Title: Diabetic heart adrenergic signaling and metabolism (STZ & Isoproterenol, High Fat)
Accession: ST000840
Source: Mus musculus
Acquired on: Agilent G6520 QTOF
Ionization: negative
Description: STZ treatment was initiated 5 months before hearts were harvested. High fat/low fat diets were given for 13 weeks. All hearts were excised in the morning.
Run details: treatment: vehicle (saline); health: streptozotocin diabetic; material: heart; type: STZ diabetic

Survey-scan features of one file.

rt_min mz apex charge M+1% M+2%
9.40 746.057 1.6e3 - - -
9.40 364.111 1.5e3 - - -
9.40 379.032 1.3e3 - - -
9.40 650.199 1.2e3 - - -
9.40 793.535 9.6e2 - - -
9.40 149.028 9.5e2 - - -
9.40 708.153 9.1e2 - - -
9.40 769.528 8.8e2 - - -
9.40 248.964 8.7e2 - - -
9.42 407.964 3.2e3 - - -
9.42 649.205 3.1e3 - - -
9.42 336.087 2.3e3 - - -
9.42 599.485 1.8e3 - - -
9.42 854.147 1.6e3 - - -
9.42 547.088 1.5e3 - - -
9.42 563.084 1.2e3 - - -
9.42 729.139 1.2e3 - - -
9.42 709.147 1.2e3 - - -
9.42 635.967 1.1e3 - - -
9.42 144.061 9.6e2 - - -
9.42 687.090 9.6e2 - - -
9.42 568.136 8.6e2 - - -
9.42 856.145 8.4e2 - - -
9.42 875.203 8.4e2 - - -
9.44 686.102 3.9e3 - - -
9.44 576.011 3.2e3 - - -
9.44 520.054 2.8e3 - - -
9.44 578.009 2.2e3 - - -
9.44 599.063 1.9e3 - - -
9.44 688.100 1.8e3 - - -
9.44 978.631 1.6e3 1 69 -
9.44 400.087 1.6e3 - - -
9.44 504.129 1.3e3 - - -
9.44 854.153 1.3e3 - - -
9.44 891.051 1.2e3 - - -
9.44 343.128 1.1e3 - - -
9.44 765.117 1.1e3 - - -
9.44 656.558 1.1e3 - - -
9.44 804.017 9.8e2 - - -
9.44 767.101 9.7e2 - - -
9.44 657.022 8.7e2 - - -
9.44 808.492 8.3e2 - - -
9.44 782.961 8.2e2 - - -
9.44 914.108 8.0e2 - - -
9.45 1053.575 2.2e3 - - -
9.45 744.059 1.9e3 - - -
9.45 150.013 1.7e3 - - -
9.45 504.060 1.7e3 - - -
9.45 912.109 1.2e3 - - -
9.45 893.053 1.1e3 - - -
9.45 655.024 8.6e2 - - -
9.45 802.017 8.3e2 - - -
9.45 934.567 8.1e2 - - -
9.47 429.018 3.9e3 1 14 70
9.47 597.067 2.7e3 - - -
9.47 541.110 2.3e3 1 28 -
9.47 707.159 2.3e3 - - -
9.47 600.481 1.8e3 - - -
9.47 540.107 1.7e3 - - -
9.48 598.482 4.5e3 - - -
9.48 561.090 2.5e3 1 27 -
9.48 671.181 1.6e3 - - -
9.48 486.974 1.4e3 - - -
9.48 467.919 1.3e3 - - -
9.48 263.018 1.3e3 - - -
9.48 488.975 1.3e3 - - -
9.48 309.057 1.0e3 - - -
9.50 525.115 2.2e3 - - -
9.50 451.000 2.0e3 - - -
9.50 260.970 1.8e3 - - -
9.50 574.476 1.4e3 - - -
9.50 1054.577 1.4e3 1 34 -
9.50 262.968 1.3e3 - - -
9.50 417.023 1.1e3 - - -
9.50 633.967 1.1e3 - - -
9.50 767.110 9.8e2 - - -
9.50 542.036 9.7e2 - - -
9.50 777.534 9.1e2 - - -
9.50 621.044 8.9e2 - - -
9.50 693.937 8.5e2 - - -
9.52 415.024 2.7e3 - - -
9.52 397.060 2.3e3 - - -
9.52 540.038 2.0e3 - - -
9.52 206.009 1.7e3 - - -
9.52 271.992 1.4e3 - - -
9.52 452.998 1.1e3 - - -
9.52 619.047 1.1e3 - - -
9.52 373.989 9.9e2 - - -
9.52 465.922 9.8e2 - - -
9.52 277.209 9.0e2 - - -
9.53 393.042 4.6e3 - - -
9.53 371.989 2.6e3 - - -
9.53 583.071 1.2e3 - - -
9.53 599.992 8.3e2 - - -
9.55 354.022 1.6e3 - - -
9.55 172.056 1.5e3 - - -
9.55 411.978 1.5e3 - - -
9.55 562.015 1.1e3 - - -
9.57 463.030 1.6e3 - - -
9.57 282.952 1.5e3 - - -
9.57 266.984 1.2e3 - - -
9.57 289.042 1.2e3 - - -
9.57 315.027 9.6e2 - - -
9.57 469.928 9.4e2 - - -
9.57 597.995 9.2e2 - - -
9.57 336.014 9.1e2 - - -
9.58 264.988 3.3e3 - - -
9.58 455.015 1.6e3 - - -
9.58 429.945 1.3e3 - - -
9.58 520.993 1.1e3 - - -
9.58 562.505 8.2e2 - - -
9.58 871.539 8.0e2 - - -
9.58 306.987 8.0e2 - - -
9.60 419.992 1.8e3 - - -
9.60 284.952 1.1e3 - - -
9.60 211.071 8.7e2 - - -
9.60 322.948 8.4e2 - - -
9.62 103.036 3.2e3 - - -
9.62 570.264 2.1e3 1 36 -
9.62 418.954 9.1e2 - - -
9.62 790.506 8.9e2 - - -
9.63 312.991 2.9e3 - - -
9.63 303.222 1.1e3 - - -
9.63 518.982 9.5e2 - - -
9.63 98.948 8.6e2 - - -
9.65 330.957 4.3e3 - - -
9.65 378.961 1.9e3 - - -
9.65 436.919 1.5e3 - - -
9.65 332.954 1.3e3 - - -
9.65 324.942 8.5e2 - - -
9.65 459.987 8.0e2 - - -
9.67 388.911 1.5e3 - - -
9.67 648.190 1.1e3 - - -
9.67 599.216 1.1e3 - - -
9.67 626.209 9.5e2 - - -
9.67 715.245 8.4e2 - - -
9.67 542.876 8.3e2 - - -
9.68 590.234 4.1e3 1 37 16
9.68 405.143 2.5e3 1 37 -
9.68 370.947 1.9e3 - - -
9.68 222.924 1.3e3 - - -
9.68 284.259 1.3e3 - - -
9.68 354.025 1.2e3 - - -
9.68 612.216 1.2e3 - - -
9.68 494.875 1.1e3 - - -
9.68 648.196 9.3e2 - - -
9.70 443.118 1.1e3 - - -
9.70 465.110 8.9e2 - - -
9.70 376.954 8.7e2 - - -
9.70 372.947 8.5e2 - - -
9.70 206.004 8.3e2 - - -
9.72 287.922 2.9e3 - - -
9.72 390.911 1.1e3 - - -
9.72 428.906 1.1e3 - - -
9.73 246.972 1.9e3 - - -
9.73 138.050 1.5e3 - - -
9.73 864.550 1.0e3 1 60 -
9.73 138.938 9.9e2 - - -
9.73 204.057 8.8e2 - - -
9.75 335.927 1.8e3 - - -
9.75 345.879 1.6e3 - - -
9.75 969.522 8.8e2 - - -
9.75 989.499 8.7e2 - - -
9.75 286.963 8.2e2 - - -
9.75 592.840 8.0e2 - - -
9.77 907.510 2.1e3 1 58 -
9.77 546.267 1.8e3 - - -
9.77 314.029 1.5e3 - - -
9.77 451.842 9.3e2 - - -
9.77 441.891 8.9e2 - - -
9.77 499.846 8.6e2 - - -
9.77 848.550 8.4e2 - - -
9.77 458.819 8.1e2 - - -
9.78 327.913 2.2e3 - - -
9.78 289.924 1.6e3 - - -
9.78 229.964 1.5e3 - - -
9.78 347.877 1.4e3 - - -
9.78 156.950 1.3e3 - - -
9.78 270.933 1.2e3 - - -
9.78 790.515 8.2e2 - - -
9.80 269.956 2.0e3 - - -
9.80 334.888 1.6e3 - - -
9.80 182.919 1.2e3 - - -
9.80 395.885 1.2e3 - - -
9.80 434.917 9.7e2 - - -
9.80 433.876 9.6e2 - - -
9.82 524.285 4.6e3 1 33 -
9.82 162.954 2.6e3 - - -
9.82 181.001 2.2e3 - - -
9.82 375.918 1.2e3 - - -
9.82 248.964 1.1e3 - - -
9.82 385.870 1.1e3 - - -
9.82 288.882 1.1e3 - - -
9.82 824.485 8.6e2 - - -
9.83 204.963 2.1e3 - - -
9.83 393.885 1.8e3 - - -
9.83 164.973 1.6e3 - - -
9.83 268.919 1.1e3 - - -
9.83 204.907 9.3e2 - - -
9.83 118.967 9.3e2 - - -
9.83 354.852 8.4e2 - - -
9.85 294.894 3.5e3 - - -
9.85 286.882 3.0e3 - - -
9.85 327.222 2.0e3 - - -
9.85 329.913 1.4e3 - - -
9.85 142.015 9.9e2 - - -
9.87 116.963 3.3e3 - - -
9.87 246.970 2.3e3 - - -
9.87 387.871 9.1e2 - - -
9.87 82.024 8.7e2 - - -
9.87 284.258 8.5e2 - - -
9.88 176.977 2.6e3 - - -
9.88 544.252 2.0e3 - - -
9.88 392.845 1.7e3 - - -
9.88 347.879 1.2e3 - - -
9.88 453.840 9.7e2 - - -
9.88 354.848 9.3e2 - - -
9.88 251.022 8.6e2 - - -
9.88 440.851 8.3e2 - - -
9.90 967.526 3.2e3 - - -
9.90 248.887 2.2e3 - - -
9.90 334.885 1.8e3 - - -
9.90 400.857 1.7e3 - - -
9.90 198.957 1.6e3 - - -
9.90 410.810 1.3e3 - - -
9.90 166.003 1.0e3 - - -
9.90 288.879 1.0e3 - - -
9.90 74.022 9.8e2 - - -
9.92 126.005 4.4e3 - - -
9.92 180.920 3.1e3 - - -
9.92 352.852 2.3e3 - - -
9.93 282.243 1.7e3 - - -
9.93 231.974 1.1e3 - - -
9.95 968.529 1.9e3 - - -
9.95 161.988 1.7e3 - - -
9.95 344.842 1.6e3 - - -
9.95 182.917 1.2e3 - - -
9.95 205.006 1.1e3 - - -
9.95 443.121 9.7e2 - - -
9.95 451.841 9.6e2 - - -
9.95 621.289 9.2e2 - - -
9.95 404.793 8.2e2 - - -
9.97 235.027 1.2e3 - - -
9.97 329.919 1.1e3 - - -
9.97 412.805 8.0e2 - - -
9.98 258.983 1.1e3 - - -
9.98 1025.477 8.5e2 - - -
9.98 177.034 8.3e2 - - -
10.00 153.022 3.3e3 - - -
10.00 304.848 2.1e3 - - -
10.00 306.844 1.7e3 - - -
10.00 186.031 8.9e2 - - -
10.02 210.979 9.8e2 - - -
10.03 176.038 4.1e3 - - -
10.03 114.016 1.7e3 - - -
10.03 410.806 1.2e3 - - -
10.03 362.804 1.2e3 - - -
10.03 301.050 1.0e3 - - -
10.03 346.838 9.2e2 - - -
10.03 420.763 9.0e2 - - -
10.03 387.878 8.0e2 - - -
10.05 238.877 2.4e3 - - -
10.05 200.882 2.2e3 - - -
10.05 182.920 1.0e3 - - -
10.05 190.994 9.1e2 - - -
10.07 240.874 1.6e3 3 27 -
10.07 233.997 1.0e3 - - -
10.07 296.833 9.4e2 - - -
10.07 542.243 8.4e2 - - -
10.08 198.885 3.3e3 - - -
10.08 520.253 1.9e3 1 32 -
10.08 258.981 8.1e2 - - -
10.10 364.802 9.5e2 - - -
10.11 422.758 8.7e2 - - -
10.11 190.997 8.0e2 - - -
10.13 113.031 2.2e3 - - -
10.13 628.527 8.0e2 - - -
10.15 256.842 3.4e3 - - -
10.15 258.839 3.1e3 - - -
10.15 188.998 2.5e3 - - -
10.16 574.477 1.0e3 - - -
10.16 118.964 9.2e2 - - -
10.18 252.824 1.1e3 - - -
10.20 357.828 1.4e3 - - -
10.20 316.797 1.4e3 - - -
10.20 152.931 1.1e3 - - -
10.21 635.192 1.4e3 - - -
10.21 260.837 1.2e3 - - -
10.21 628.527 9.1e2 - - -
10.21 599.488 8.9e2 - - -
10.23 314.799 9.8e2 - - -
10.23 519.095 9.6e2 1 47 -
10.25 250.826 1.7e3 - - -
10.25 248.829 1.4e3 - - -
10.25 274.042 8.2e2 - - -
10.26 214.036 3.1e3 - - -
10.26 110.067 1.2e3 - - -
10.26 355.831 1.1e3 - - -
10.26 367.230 1.1e3 - - -
10.26 991.930 8.4e2 - - -
10.28 182.002 3.1e3 - - -
10.28 195.804 8.3e2 - - -
10.30 212.013 3.7e3 - - -
10.30 154.938 1.2e3 - - -
10.30 790.514 8.9e2 - - -
10.31 137.030 9.4e2 - - -
10.31 790.527 8.4e2 - - -
10.31 883.440 8.3e2 - - -
10.33 152.878 3.8e3 - - -
10.33 345.079 1.2e3 - - -
10.33 248.964 1.1e3 - - -
10.33 132.914 1.1e3 - - -
10.35 421.214 2.2e3 - - -
10.35 136.887 1.6e3 - - -
10.35 946.486 1.3e3 - - -
10.35 360.113 1.2e3 - - -
10.35 236.039 9.4e2 - - -
10.35 1061.397 8.4e2 1 61 -
10.36 210.834 1.6e3 - - -
10.36 841.944 1.3e3 - - -
10.36 832.490 1.1e3 1 72 -
10.36 249.030 1.1e3 - - -
10.36 367.233 1.0e3 - - -
10.36 359.826 8.7e2 - - -
10.36 984.459 8.1e2 - - -
10.36 1059.400 8.0e2 - - -
10.38 172.952 1.6e3 - - -
10.38 750.523 1.2e3 1 54 -
10.38 1002.444 9.9e2 - - -
10.38 271.996 9.9e2 - - -
10.40 888.535 4.5e3 - - -
10.40 824.479 1.8e3 - - -
10.40 818.547 1.4e3 - - -
10.40 927.501 1.3e3 - - -
10.40 749.517 1.0e3 - - -
10.40 212.832 9.7e2 - - -
10.41 441.120 4.1e3 1 34 -
10.41 442.665 1.8e3 - - -
10.41 209.017 1.7e3 - - -
10.41 247.107 1.3e3 - - -
10.43 150.880 3.9e3 - - -
10.43 944.488 3.0e3 1 91 -
10.43 1001.441 2.0e3 - - -
10.43 208.837 1.3e3 - - -
10.43 324.752 1.1e3 - - -
10.43 217.021 1.1e3 - - -
10.43 705.499 8.6e2 1 55 -
10.43 210.924 8.3e2 - - -
10.43 257.915 8.2e2 - - -
10.45 504.617 1.4e3 - - -
10.45 323.084 1.1e3 - - -
10.45 386.706 9.1e2 - - -
10.45 820.450 8.6e2 - - -
10.45 162.832 8.3e2 - - -
10.46 134.891 4.2e3 - - -
10.46 861.527 3.4e3 - - -
10.46 247.033 2.5e3 - - -
10.46 272.786 1.8e3 - - -
10.46 444.662 1.8e3 - - -
10.46 247.110 1.7e3 - - -
10.46 1003.441 1.5e3 - - -
10.46 959.951 1.5e3 - - -
10.46 135.025 1.5e3 - - -
10.46 232.915 1.4e3 - - -
10.46 274.048 1.3e3 - - -
10.46 394.094 1.2e3 - - -
10.46 562.572 1.2e3 - - -
10.46 446.658 1.1e3 - - -
10.46 323.079 1.1e3 - - -
10.46 825.486 1.1e3 - - -
10.46 330.910 1.1e3 - - -
10.46 384.706 1.1e3 - - -
10.46 330.744 8.9e2 - - -
10.46 336.887 8.6e2 - - -
10.46 863.534 8.1e2 - - -
10.48 258.912 3.3e3 1 19 16
10.48 926.497 2.3e3 - - -
10.48 326.750 2.3e3 - - -
10.48 928.495 1.9e3 1 53 -
10.48 328.746 1.8e3 - - -
10.48 312.899 1.8e3 - - -
10.48 208.927 1.7e3 - - -
10.48 560.577 1.5e3 - - -
10.48 500.621 1.4e3 - - -
10.48 196.024 1.1e3 - - -
10.48 558.581 9.6e2 - - -
10.48 314.895 9.0e2 - - -
10.48 423.213 8.2e2 - - -
10.50 336.082 2.6e3 - - -
10.50 215.026 2.3e3 - - -
10.50 154.875 1.8e3 - - -
10.50 443.119 1.8e3 1 43 -
10.50 502.619 1.8e3 - - -
10.50 335.079 1.4e3 - - -
10.50 202.101 1.3e3 - - -
10.50 325.021 1.3e3 - - -
10.50 889.537 1.1e3 - - -
10.50 986.452 1.1e3 - - -
10.50 703.465 1.0e3 - - -
10.50 819.550 8.2e2 - - -
